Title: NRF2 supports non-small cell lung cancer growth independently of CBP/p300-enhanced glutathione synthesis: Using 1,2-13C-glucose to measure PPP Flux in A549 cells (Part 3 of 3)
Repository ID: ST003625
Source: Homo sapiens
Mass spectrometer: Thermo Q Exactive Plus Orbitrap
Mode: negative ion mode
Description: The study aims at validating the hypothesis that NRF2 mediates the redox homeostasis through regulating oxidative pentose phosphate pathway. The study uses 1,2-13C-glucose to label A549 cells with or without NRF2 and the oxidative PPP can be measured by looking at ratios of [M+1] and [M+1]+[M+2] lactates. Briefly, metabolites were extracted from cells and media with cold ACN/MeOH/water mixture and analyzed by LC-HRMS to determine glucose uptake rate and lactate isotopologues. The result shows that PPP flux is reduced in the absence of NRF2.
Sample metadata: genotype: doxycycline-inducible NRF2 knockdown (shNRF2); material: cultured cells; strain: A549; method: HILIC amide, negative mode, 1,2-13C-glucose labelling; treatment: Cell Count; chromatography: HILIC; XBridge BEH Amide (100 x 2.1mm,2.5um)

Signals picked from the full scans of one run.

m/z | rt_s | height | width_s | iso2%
668.019 | 255 | 6.8e5 | 2 | -
526.988 | 255 | 5.6e5 | 2 | -
469.354 | 255 | 5.1e5 | 7 | -
485.022 | 255 | 4.7e5 | 1 | -
68.781 | 255 | 6.1e5 | 5 | -
523.001 | 256 | 3.4e6 | 9 | -
129.005 | 256 | 1.1e6 | 10 | -
61.338 | 256 | 7.4e5 | 3 | -
551.448 | 256 | 5.1e5 | 3 | -
124.001 | 256 | 5.0e6 | 29 | -
61.227 | 256 | 4.8e6 | 3 | -
538.021 | 256 | 3.9e6 | 17 | -
702.027 | 256 | 1.6e6 | 10 | -
375.015 | 256 | 1.5e6 | 14 | -
540.066 | 256 | 1.4e6 | 2 | -
219.042 | 256 | 1.1e6 | 2 | -
140.998 | 256 | 4.6e5 | 2 | -
508.985 | 256 | 4.4e5 | 2 | -
141.125 | 256 | 4.2e5 | 4 | -
606.009 | 256 | 4.0e5 | 3 | -
457.019 | 256 | 1.4e6 | 12 | -
596.033 | 256 | 4.3e5 | 2 | -
156.027 | 256 | 5.2e6 | 2 | -
484.040 | 256 | 3.6e6 | 2 | -
320.034 | 256 | 2.9e6 | 3 | -
648.047 | 256 | 1.7e6 | 2 | -
527.083 | 256 | 1.3e6 | 2 | -
622.071 | 256 | 1.1e6 | 2 | -
141.030 | 256 | 1.0e6 | 2 | -
238.031 | 256 | 9.5e5 | 3 | -
241.080 | 256 | 7.7e5 | 2 | -
199.070 | 257 | 4.0e6 | 2 | -
402.037 | 257 | 4.0e6 | 2 | -
744.066 | 257 | 2.9e6 | 3 | -
376.061 | 257 | 2.5e6 | 3 | -
363.077 | 257 | 1.0e6 | 2 | -
609.086 | 257 | 9.3e5 | 2 | -
826.068 | 257 | 7.6e5 | 2 | -
432.027 | 257 | 5.2e5 | 1 | -
526.988 | 257 | 5.1e5 | 3 | -
294.058 | 257 | 1.9e6 | 4 | -
445.079 | 257 | 1.5e6 | 2 | -
198.038 | 257 | 1.2e6 | 4 | -
730.051 | 257 | 8.2e5 | 2 | -
281.073 | 257 | 7.2e5 | 2 | -
566.044 | 257 | 2.1e6 | 3 | -
458.063 | 257 | 2.1e6 | 3 | -
99.005 | 257 | 6.0e5 | 5 | -
305.047 | 257 | 5.9e5 | 3 | -
746.071 | 257 | 5.0e5 | 2 | -
79.449 | 257 | 4.7e5 | 4 | -
64.452 | 257 | 4.6e5 | 2 | -
456.018 | 257 | 4.8e6 | 13 | -
70.338 | 257 | 2.6e6 | 6 | -
241.092 | 257 | 9.9e5 | 1 | -
61.338 | 257 | 8.2e5 | 6 | -
374.014 | 258 | 5.2e6 | 20 | -
198.049 | 258 | 1.2e6 | 2 | -
213.057 | 258 | 8.5e5 | 4 | -
636.044 | 258 | 5.6e5 | 8 | -
179.055 | 258 | 4.7e5 | 4 | -
786.084 | 258 | 4.0e5 | 3 | -
540.079 | 258 | 2.8e6 | 2 | -
620.024 | 258 | 2.3e6 | 17 | -
605.005 | 258 | 1.8e6 | 9 | -
362.982 | 258 | 1.2e6 | 7 | -
79.450 | 258 | 1.1e6 | 5 | -
362.056 | 258 | 5.8e5 | 2 | -
376.072 | 258 | 3.7e6 | 3 | -
458.076 | 258 | 3.5e6 | 2 | -
130.061 | 258 | 2.3e6 | 3 | -
622.082 | 258 | 1.8e6 | 2 | -
304.851 | 258 | 1.3e6 | 7 | -
222.912 | 258 | 7.4e5 | 9 | -
60.017 | 258 | 5.3e5 | 2 | -
288.008 | 258 | 4.7e5 | 2 | -
70.450 | 258 | 4.3e5 | 6 | -
294.069 | 258 | 2.7e6 | 2 | -
444.985 | 258 | 8.5e5 | 9 | -
444.059 | 258 | 5.9e5 | 2 | -
554.040 | 259 | 1.1e6 | 5 | -
386.781 | 259 | 1.2e6 | 7 | -
386.993 | 259 | 9.0e5 | 21 | -
126.953 | 259 | 7.6e5 | 6 | -
468.702 | 259 | 7.4e5 | 8 | -
70.450 | 259 | 4.6e5 | 2 | -
79.450 | 259 | 1.2e6 | 2 | -
390.034 | 259 | 1.0e6 | 13 | -
117.258 | 259 | 5.9e5 | 20 | -
387.053 | 259 | 1.8e6 | 27 | -
539.022 | 259 | 1.1e6 | 13 | -
141.003 | 259 | 1.0e6 | 4 | -
223.031 | 259 | 7.9e5 | 3 | -
68.781 | 259 | 6.9e5 | 1 | -
799.047 | 259 | 4.9e5 | 8 | -
879.045 | 260 | 1.2e6 | 9 | -
524.005 | 260 | 5.8e5 | 8 | -
127.047 | 260 | 5.2e5 | 3 | -
783.027 | 260 | 1.8e6 | 15 | -
248.999 | 260 | 1.5e6 | 2 | -
